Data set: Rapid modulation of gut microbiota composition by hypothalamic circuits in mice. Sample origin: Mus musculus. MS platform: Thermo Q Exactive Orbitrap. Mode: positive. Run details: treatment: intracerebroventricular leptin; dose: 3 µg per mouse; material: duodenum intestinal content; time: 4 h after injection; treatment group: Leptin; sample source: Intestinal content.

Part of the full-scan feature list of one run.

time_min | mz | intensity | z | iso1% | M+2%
5.99 | 83.0806 | 2.7e5 | - | - | -
5.99 | 414.2847 | 2.6e5 | - | - | -
5.99 | 340.2478 | 2.2e5 | 1 | 25 | -
5.99 | 206.0481 | 1.4e5 | - | - | -
5.99 | 436.3056 | 1.3e5 | - | - | -
5.99 | 344.2542 | 1.2e5 | - | - | -
5.99 | 512.2673 | 1.1e5 | - | - | -
5.99 | 328.2479 | 9.4e4 | - | - | -
5.99 | 181.1334 | 5.2e4 | - | - | -
5.99 | 140.1070 | 3.1e4 | - | - | -
6.05 | 118.0862 | 1.2e6 | - | - | -
6.05 | 74.0965 | 1.0e6 | - | - | -
6.05 | 231.1701 | 4.7e5 | - | - | -
6.05 | 408.3105 | 4.6e5 | 1 | 27 | -
6.05 | 156.1383 | 3.9e5 | 1 | 10 | -
6.05 | 174.1488 | 3.8e5 | - | - | -
6.05 | 88.0757 | 3.2e5 | - | - | -
6.05 | 182.9851 | 2.9e5 | - | - | -
6.05 | 440.3371 | 2.7e5 | 1 | 28 | -
6.05 | 442.3527 | 1.7e5 | 1 | 29 | -
6.05 | 373.2733 | 1.6e5 | - | - | -
6.05 | 141.1134 | 1.3e5 | - | - | -
6.05 | 377.1450 | 1.3e5 | - | - | -
6.05 | 426.3214 | 8.1e4 | - | - | -
6.05 | 160.0968 | 7.7e4 | - | - | -
6.05 | 299.2325 | 7.6e4 | - | - | -
6.05 | 517.3304 | 6.1e4 | - | - | -
6.05 | 718.5363 | 5.0e4 | - | - | -
6.05 | 130.0611 | 4.8e4 | - | - | -
6.05 | 182.0811 | 4.7e4 | - | - | -
6.05 | 168.1231 | 4.4e4 | - | - | -
6.05 | 207.0878 | 3.7e4 | - | - | -
6.05 | 160.1331 | 3.7e4 | - | - | -
6.05 | 184.9856 | 3.6e4 | - | - | -
6.05 | 152.0818 | 2.9e4 | - | - | -
6.10 | 151.0614 | 1.7e6 | - | - | -
6.10 | 100.0756 | 1.7e6 | - | - | -
6.10 | 130.1590 | 1.4e6 | - | - | -
6.10 | 84.0574 | 7.6e5 | - | - | -
6.10 | 412.3054 | 7.2e5 | 1 | 26 | -
6.10 | 60.0447 | 5.4e5 | - | - | -
6.10 | 79.0291 | 4.8e5 | 1 | 6 | -
6.10 | 300.2893 | 3.9e5 | - | - | -
6.10 | 114.1277 | 3.7e5 | - | - | -
6.10 | 130.1087 | 1.9e5 | - | - | -
6.10 | 322.1758 | 1.8e5 | - | - | -
6.10 | 444.3682 | 1.8e5 | - | - | -
6.10 | 119.1382 | 1.3e5 | - | - | -
6.10 | 373.2077 | 9.6e4 | - | - | -
6.10 | 547.3047 | 8.5e4 | - | - | -
6.10 | 106.0526 | 8.0e4 | - | - | -
6.10 | 716.5216 | 7.1e4 | - | - | -
6.10 | 147.9836 | 6.1e4 | - | - | -
6.10 | 176.1281 | 5.9e4 | - | - | -
6.10 | 758.5685 | 5.5e4 | - | - | -
6.10 | 222.1485 | 4.8e4 | - | - | -
6.10 | 69.0448 | 4.5e4 | - | - | -
6.10 | 326.2323 | 4.2e4 | - | - | -
6.10 | 159.1240 | 3.9e4 | - | - | -
6.10 | 209.1383 | 3.6e4 | - | - | -
6.10 | 520.3315 | 3.4e4 | - | - | -
6.10 | 170.0811 | 3.3e4 | - | - | -
6.10 | 128.1433 | 3.0e4 | - | - | -
6.10 | 194.0924 | 2.8e4 | - | - | -
6.16 | 410.2898 | 5.3e5 | 1 | 30 | -
6.16 | 458.3473 | 5.2e5 | - | - | -
6.16 | 312.2164 | 2.7e5 | - | - | -
6.16 | 414.3212 | 2.0e5 | 1 | 32 | -
6.16 | 300.2165 | 1.4e5 | - | - | -
6.16 | 124.0869 | 1.2e5 | - | - | -
6.16 | 316.2230 | 1.1e5 | - | - | -
6.16 | 654.3441 | 1.1e5 | - | - | -
6.16 | 124.0757 | 6.7e4 | - | - | -
6.16 | 83.0477 | 4.5e4 | - | - | -
6.16 | 162.1124 | 3.7e4 | - | - | -
6.16 | 355.3398 | 3.5e4 | - | - | -
6.16 | 154.0975 | 3.4e4 | - | - | -
6.16 | 216.1955 | 3.3e4 | - | - | -
6.16 | 355.2837 | 3.0e4 | - | - | -
6.16 | 168.1383 | 2.7e4 | - | - | -
6.21 | 384.2740 | 1.5e6 | 1 | 24 | -
6.21 | 574.3135 | 1.8e5 | - | - | -
6.21 | 550.3514 | 1.5e5 | - | - | -
6.21 | 370.2582 | 1.3e5 | - | - | -
6.21 | 415.2898 | 1.2e5 | - | - | -
6.21 | 145.1084 | 5.2e4 | - | - | -
6.21 | 108.0808 | 3.1e4 | - | - | -
6.26 | 761.3028 | 7.7e5 | 1 | 38 | -
6.26 | 89.1090 | 4.9e5 | - | - | -
6.26 | 112.1121 | 2.0e5 | - | - | -
6.26 | 603.4032 | 9.0e4 | - | - | -
6.26 | 226.1436 | 3.5e4 | - | - | -
6.26 | 326.3052 | 3.3e4 | - | - | -
6.26 | 185.0919 | 2.6e4 | - | - | -
6.32 | 88.1092 | 1.1e6 | - | - | -
6.32 | 84.0574 | 8.5e5 | - | - | -
6.32 | 116.1069 | 4.8e5 | - | - | -
6.32 | 476.3004 | 4.2e5 | - | - | -
6.32 | 88.1340 | 4.0e5 | - | - | -
6.32 | 88.1158 | 3.3e5 | - | - | -
6.32 | 382.2584 | 2.2e5 | - | - | -
6.32 | 126.0661 | 6.6e4 | - | - | -
6.32 | 233.1284 | 6.3e4 | - | - | -
6.32 | 717.5247 | 3.8e4 | - | - | -
6.32 | 193.1336 | 3.8e4 | - | - | -
6.32 | 163.0615 | 3.4e4 | - | - | -
6.32 | 746.5610 | 2.7e4 | - | - | -
6.32 | 95.0850 | 2.7e4 | - | - | -
6.37 | 166.0723 | 1.0e6 | - | - | -
6.37 | 328.3206 | 9.1e5 | 1 | 23 | -
6.37 | 60.0447 | 7.0e5 | - | - | -
6.37 | 286.2009 | 4.5e5 | - | - | -
6.37 | 230.1749 | 3.8e5 | - | - | -
6.37 | 83.0804 | 3.1e5 | - | - | -
6.37 | 350.2068 | 2.6e5 | - | - | -
6.37 | 145.1335 | 1.9e5 | - | - | -
6.37 | 172.1331 | 1.4e5 | - | - | -
6.37 | 213.1233 | 9.9e4 | - | - | -
6.37 | 519.2976 | 6.7e4 | - | - | -
6.37 | 95.0563 | 4.7e4 | - | - | -
6.37 | 269.1071 | 3.3e4 | - | - | -
6.43 | 218.1134 | 6.4e5 | - | - | -
6.43 | 282.2789 | 6.0e5 | - | - | -
6.43 | 774.5422 | 5.7e5 | 1 | 59 | -
6.43 | 450.2847 | 4.1e5 | - | - | -
6.43 | 442.3524 | 3.7e5 | 1 | 31 | -
6.43 | 200.1644 | 2.5e5 | - | - | -
6.43 | 201.0870 | 2.2e5 | - | - | -
6.43 | 416.3367 | 2.2e5 | - | - | -
6.43 | 804.5895 | 2.0e5 | - | - | -
6.43 | 142.0863 | 1.5e5 | - | - | -
6.43 | 517.2232 | 1.4e5 | - | - | -
6.43 | 772.5263 | 1.3e5 | - | - | -
6.43 | 412.2691 | 9.0e4 | - | - | -
6.43 | 463.2696 | 8.0e4 | - | - | -
6.43 | 243.1701 | 5.7e4 | - | - | -
6.43 | 227.1388 | 5.3e4 | - | - | -
6.43 | 313.2732 | 4.5e4 | - | - | -
6.43 | 188.1282 | 4.4e4 | - | - | -
6.43 | 126.0209 | 4.1e4 | - | - | -
6.43 | 158.1539 | 3.6e4 | - | - | -
6.43 | 786.5988 | 3.5e4 | - | - | -
6.43 | 149.1074 | 3.5e4 | - | - | -
6.49 | 752.5580 | 1.7e6 | 1 | 50 | -
6.49 | 402.2847 | 1.3e6 | - | - | -
6.49 | 102.0913 | 1.2e6 | - | - | -
6.49 | 426.2846 | 6.2e5 | - | - | -
6.49 | 263.1421 | 4.9e5 | - | - | -
6.49 | 780.5888 | 4.1e5 | 1 | 51 | -
6.49 | 142.1226 | 4.1e5 | - | - | -
6.49 | 83.0398 | 3.3e5 | - | - | -
6.49 | 298.2737 | 2.8e5 | - | - | -
6.49 | 398.2898 | 2.7e5 | - | - | -
6.49 | 224.0951 | 1.5e5 | - | - | -
6.49 | 330.2383 | 9.3e4 | - | - | -
6.49 | 125.1073 | 4.5e4 | - | - | -
6.54 | 790.5376 | 6.4e5 | 1 | 54 | -
6.54 | 400.2690 | 5.5e5 | 1 | 16 | -
6.54 | 74.0601 | 2.2e5 | - | - | -
6.54 | 485.2867 | 1.7e5 | - | - | -
6.54 | 806.6038 | 9.2e4 | 1 | 39 | -
6.54 | 180.1018 | 8.7e4 | - | - | -
6.54 | 876.5577 | 7.1e4 | - | - | -
6.60 | 764.5218 | 1.7e6 | 1 | 49 | -
6.60 | 766.5373 | 1.6e6 | 1 | 47 | -
6.60 | 123.0554 | 1.3e6 | - | - | -
6.60 | 164.0738 | 4.4e5 | - | - | -
6.66 | 83.0577 | 8.5e5 | - | - | -
6.66 | 298.1142 | 4.7e5 | - | - | -
6.66 | 754.5704 | 4.0e5 | 1 | 50 | 15
6.66 | 302.3050 | 3.2e5 | 1 | 14 | -
6.66 | 300.1991 | 2.4e5 | - | - | -
6.66 | 85.5051 | 1.5e5 | - | - | -
6.66 | 132.0655 | 3.5e4 | - | - | -
6.71 | 700.5268 | 4.1e5 | - | - | -
6.71 | 728.5573 | 2.5e5 | 1 | 42 | -
6.71 | 796.5840 | 2.0e5 | 1 | 64 | -
6.71 | 782.6033 | 1.9e5 | 1 | 50 | -
6.77 | 102.0662 | 8.2e5 | 1 | 3 | -
6.77 | 358.2696 | 7.3e5 | - | - | -
6.77 | 730.5369 | 2.2e5 | 1 | 61 | -
6.77 | 144.1382 | 9.1e4 | - | - | -
6.77 | 702.5406 | 7.6e4 | - | - | -
6.77 | 62.0432 | 5.4e4 | - | - | -
6.77 | 374.2534 | 4.9e4 | - | - | -
6.77 | 61.0480 | 3.7e4 | - | - | -
6.82 | 444.3683 | 6.6e5 | 1 | 32 | -
6.82 | 416.3368 | 5.9e5 | - | - | -
6.82 | 79.0291 | 3.8e5 | - | - | -
6.82 | 440.3369 | 3.0e5 | 1 | 34 | -
6.82 | 201.1234 | 2.5e5 | - | - | -
6.82 | 302.2070 | 1.7e5 | - | - | -
6.82 | 457.3380 | 1.1e5 | - | - | -
6.82 | 730.5709 | 9.1e4 | - | - | -
6.82 | 398.2534 | 8.1e4 | - | - | -
6.82 | 176.1134 | 3.0e4 | - | - | -
6.82 | 118.0498 | 2.6e4 | - | - | -
6.88 | 462.2667 | 7.6e5 | 1 | 32 | -
6.88 | 536.3253 | 7.1e5 | 1 | 20 | -
6.88 | 772.5839 | 5.0e5 | 1 | 37 | -
6.88 | 384.2738 | 3.9e5 | - | - | -
6.88 | 386.2895 | 3.6e5 | 1 | 30 | -
6.88 | 133.3296 | 2.2e5 | - | - | -
6.88 | 532.9974 | 7.2e4 | - | - | -
6.88 | 226.6583 | 6.8e4 | - | - | -
6.88 | 87.0552 | 5.2e4 | - | - | -
6.88 | 180.0878 | 2.9e4 | - | - | -
6.93 | 480.2776 | 1.6e6 | 1 | 28 | -
6.93 | 531.3098 | 6.6e5 | - | - | -
6.93 | 372.2377 | 3.4e5 | - | - | -
6.93 | 388.3053 | 3.0e5 | - | - | -
6.93 | 593.3332 | 1.3e5 | - | - | -
6.93 | 370.3551 | 3.6e4 | - | - | -
6.99 | 392.2540 | 3.9e5 | 1 | 24 | -
6.99 | 316.2117 | 2.2e5 | - | - | -
7.04 | 60.0447 | 1.2e6 | - | - | -
7.04 | 100.1120 | 8.5e5 | - | - | -
7.04 | 360.2739 | 7.6e5 | - | - | -
7.04 | 370.2219 | 7.0e5 | - | - | -
7.04 | 358.2583 | 6.3e5 | - | - | -
7.04 | 547.3046 | 6.2e5 | - | - | -
7.04 | 381.3109 | 5.5e5 | - | - | -
7.04 | 174.1237 | 5.1e5 | - | - | -
7.04 | 220.1160 | 5.1e5 | - | - | -
7.04 | 378.2384 | 4.1e5 | - | - | -
7.04 | 310.1467 | 3.7e5 | - | - | -
7.04 | 443.3229 | 3.6e5 | - | - | -
7.04 | 244.1541 | 3.1e5 | - | - | -
7.04 | 206.0845 | 2.4e5 | - | - | -
7.04 | 60.0810 | 2.4e5 | - | - | -
7.04 | 350.2068 | 2.0e5 | - | - | -
7.04 | 880.5903 | 1.8e5 | 1 | 54 | -
7.04 | 489.3072 | 1.8e5 | - | - | -
7.04 | 852.5592 | 1.6e5 | 1 | 48 | -
7.04 | 86.0959 | 1.6e5 | - | - | -
7.04 | 475.2917 | 1.6e5 | - | - | -
7.04 | 316.2228 | 1.6e5 | - | - | -
7.04 | 172.1331 | 1.5e5 | - | - | -
7.04 | 514.3019 | 1.4e5 | - | - | -
7.04 | 99.0917 | 1.2e5 | - | - | -
7.04 | 135.0916 | 9.8e4 | - | - | -
7.04 | 170.1175 | 9.8e4 | - | - | -
7.04 | 428.2768 | 8.9e4 | - | - | -
7.04 | 349.1171 | 7.9e4 | - | - | -
7.04 | 213.1233 | 6.3e4 | - | - | -
7.04 | 179.1178 | 6.2e4 | - | - | -
7.10 | 128.1068 | 1.3e6 | - | - | -
7.10 | 146.1175 | 5.1e5 | - | - | -
7.10 | 99.0804 | 4.5e5 | - | - | -
7.10 | 67.0418 | 3.8e5 | - | - | -
7.10 | 102.0549 | 3.5e5 | - | - | -
7.10 | 400.2689 | 2.1e5 | - | - | -
7.10 | 455.3221 | 1.9e5 | - | - | -
7.10 | 387.2597 | 1.9e5 | - | - | -
7.10 | 85.0671 | 1.7e5 | - | - | -
7.10 | 117.1040 | 1.5e5 | - | - | -
7.10 | 170.0811 | 1.4e5 | - | - | -
7.10 | 173.0921 | 1.2e5 | - | - | -
7.10 | 300.2013 | 8.6e4 | - | - | -
7.10 | 517.3302 | 8.1e4 | - | - | -
7.10 | 256.1751 | 7.7e4 | - | - | -
7.10 | 110.5216 | 7.2e4 | - | - | -
7.10 | 143.1179 | 7.1e4 | - | - | -
7.10 | 314.2070 | 6.3e4 | - | - | -
7.10 | 167.1178 | 6.0e4 | - | - | -
7.10 | 280.2633 | 5.7e4 | - | - | -
7.10 | 256.2633 | 5.5e4 | - | - | -
7.10 | 456.3083 | 5.5e4 | - | - | -
7.10 | 181.0719 | 5.2e4 | - | - | -
7.10 | 521.5120 | 5.1e4 | - | - | -
7.10 | 124.1121 | 4.4e4 | - | - | -
7.10 | 156.0654 | 3.5e4 | - | - | -
7.15 | 379.2950 | 1.7e6 | - | - | -
7.15 | 144.1019 | 1.7e6 | 1 | 7 | -
7.15 | 84.0574 | 1.4e6 | - | - | -
7.15 | 72.0808 | 6.6e5 | - | - | -
7.15 | 233.1517 | 5.6e5 | - | - | -
7.15 | 83.0809 | 5.5e5 | 1 | 7 | -
7.15 | 202.1437 | 4.8e5 | - | - | -
7.15 | 83.0400 | 4.8e5 | - | - | -
7.15 | 88.0392 | 4.8e5 | - | - | -
7.15 | 173.0808 | 3.8e5 | - | - | -
7.15 | 156.1383 | 3.8e5 | - | - | -
7.15 | 85.0276 | 3.3e5 | - | - | -
7.15 | 302.1958 | 2.5e5 | - | - | -
7.15 | 233.1280 | 1.6e5 | - | - | -
7.15 | 83.0731 | 7.9e4 | - | - | -
7.15 | 127.0502 | 6.8e4 | - | - | -
7.15 | 159.1240 | 6.1e4 | - | - | -
7.15 | 355.2837 | 4.7e4 | - | - | -
7.21 | 88.1120 | 9.3e5 | 1 | 8 | -
7.21 | 116.0706 | 9.3e5 | - | - | -
7.21 | 356.2062 | 8.8e5 | - | - | -
7.21 | 332.2434 | 6.4e5 | 1 | 28 | -
7.21 | 70.0652 | 6.2e5 | - | - | -
7.21 | 558.2338 | 5.4e5 | - | - | -
7.21 | 186.1488 | 4.7e5 | - | - | -
7.21 | 165.1022 | 3.3e5 | - | - | -
7.21 | 402.2844 | 3.2e5 | - | - | -
7.21 | 61.0287 | 1.6e5 | - | - | -
7.21 | 132.1382 | 1.5e5 | - | - | -
7.21 | 246.1829 | 1.4e5 | - | - | -
7.21 | 112.1120 | 1.2e5 | - | - | -
7.21 | 390.2848 | 1.1e5 | - | - | -
7.21 | 179.0637 | 9.7e4 | - | - | -
7.21 | 131.5334 | 9.2e4 | - | - | -
7.21 | 199.1804 | 8.1e4 | - | - | -
7.21 | 152.0819 | 7.2e4 | - | - | -
7.21 | 174.1124 | 6.5e4 | - | - | -
7.21 | 167.0815 | 5.9e4 | - | - | -
7.21 | 115.0502 | 5.8e4 | - | - | -
7.21 | 222.1487 | 5.5e4 | - | - | -
7.21 | 147.0764 | 5.4e4 | - | - | -
7.21 | 181.1335 | 4.5e4 | - | - | -
7.21 | 126.0913 | 4.4e4 | - | - | -
7.26 | 497.1333 | 1.6e6 | 1 | 21 | -
7.26 | 441.3067 | 1.5e6 | 1 | 22 | -
7.26 | 288.1914 | 7.5e5 | - | - | -
7.26 | 514.1599 | 7.0e5 | - | - | -
7.26 | 124.0586 | 4.6e5 | - | - | -
7.26 | 130.0499 | 3.7e5 | - | - | -
7.26 | 429.3068 | 2.6e5 | - | - | -
7.26 | 388.2535 | 1.2e5 | - | - | -
7.26 | 369.3510 | 1.2e5 | - | - | -
7.31 | 247.1649 | 1.3e6 | - | - | -
7.31 | 350.1011 | 9.5e5 | - | - | -
7.31 | 82.0481 | 7.7e5 | - | - | -
7.31 | 812.5429 | 6.6e5 | 1 | 42 | 17
7.31 | 836.5429 | 4.7e5 | - | - | -
7.31 | 230.1384 | 4.6e5 | - | - | -
7.31 | 158.0964 | 3.9e5 | - | - | -
7.31 | 332.2062 | 1.0e5 | - | - | -
7.37 | 138.0427 | 1.5e6 | - | - | -
7.37 | 118.1226 | 1.4e6 | 1 | 8 | -
7.37 | 264.1261 | 2.4e5 | - | - | -
7.37 | 475.2916 | 2.0e5 | - | - | -
7.37 | 226.1184 | 1.3e5 | - | - | -
7.37 | 129.1021 | 1.2e5 | - | - | -
7.37 | 83.0679 | 9.3e4 | - | - | -
7.37 | 228.1957 | 8.9e4 | - | - | -
7.37 | 76.0758 | 8.5e4 | - | - | -
7.37 | 346.2329 | 8.0e4 | - | - | -
7.37 | 158.1175 | 7.5e4 | - | - | -
7.37 | 182.1540 | 7.5e4 | - | - | -
7.37 | 83.0756 | 5.5e4 | - | - | -
7.37 | 124.0523 | 5.3e4 | - | - | -
7.37 | 243.1701 | 4.0e4 | - | - | -
7.42 | 118.0862 | 1.5e6 | - | - | -
7.42 | 235.1109 | 1.2e6 | - | - | -
7.42 | 376.2254 | 1.0e6 | 1 | 19 | -
7.42 | 112.0505 | 6.3e5 | - | - | -
7.42 | 174.1488 | 3.4e5 | - | - | -
7.42 | 194.1175 | 2.2e5 | - | - | -
7.42 | 195.1227 | 1.9e5 | - | - | -
7.42 | 210.1124 | 1.7e5 | - | - | -
7.42 | 213.1596 | 1.6e5 | - | - | -
7.42 | 113.0345 | 1.2e5 | - | - | -
7.42 | 344.2275 | 1.1e5 | - | - | -
7.42 | 786.5265 | 9.6e4 | - | - | -
7.42 | 171.1128 | 7.3e4 | - | - | -
7.42 | 115.0632 | 7.0e4 | - | - | -
7.42 | 136.1121 | 5.8e4 | - | - | -
7.42 | 162.0760 | 5.0e4 | - | - | -
7.42 | 267.1716 | 5.0e4 | - | - | -
7.48 | 222.0971 | 1.4e6 | - | - | -
7.48 | 505.1926 | 9.1e5 | - | - | -
7.48 | 204.0866 | 8.9e5 | - | - | -
7.48 | 187.1077 | 8.7e5 | - | - | -
7.48 | 439.2909 | 6.4e5 | 1 | 24 | -
7.48 | 318.2095 | 4.7e5 | - | - | -
7.48 | 96.0807 | 2.9e5 | - | - | -
7.48 | 120.0556 | 2.4e5 | - | - | -
7.48 | 144.0655 | 1.9e5 | - | - | -
7.48 | 126.0550 | 1.3e5 | - | - | -
7.48 | 209.0921 | 9.6e4 | - | - | -
7.48 | 138.0549 | 8.3e4 | - | - | -
7.53 | 415.2911 | 1.4e6 | - | - | -
7.53 | 128.0818 | 5.0e5 | - | - | -
7.53 | 70.0652 | 3.7e5 | - | - | -
7.53 | 60.0810 | 3.2e5 | - | - | -
7.53 | 152.0705 | 3.1e5 | - | - | -
7.53 | 148.0968 | 2.0e5 | - | - | -
7.53 | 131.1623 | 1.6e5 | - | - | -
7.53 | 151.0865 | 1.1e5 | - | - | -
7.53 | 106.0526 | 1.0e5 | - | - | -
7.53 | 168.1230 | 7.5e4 | - | - | -
7.53 | 89.5065 | 6.6e4 | - | - | -
7.53 | 81.0253 | 6.4e4 | - | - | -
7.53 | 95.0563 | 4.9e4 | - | - | -
7.53 | 121.0648 | 4.9e4 | - | - | -
7.53 | 239.1490 | 4.1e4 | - | - | -
7.59 | 494.3604 | 7.8e5 | - | - | -
7.59 | 416.3000 | 7.7e5 | - | - | -
7.59 | 215.1388 | 3.0e5 | - | - | -
7.59 | 279.0793 | 2.6e5 | - | - | -
7.59 | 532.2938 | 2.2e5 | - | - | -
7.59 | 158.1539 | 1.9e5 | - | - | -
7.59 | 257.1855 | 1.8e5 | - | - | -
7.59 | 124.0757 | 1.6e5 | - | - | -
7.59 | 387.2598 | 1.6e5 | - | - | -
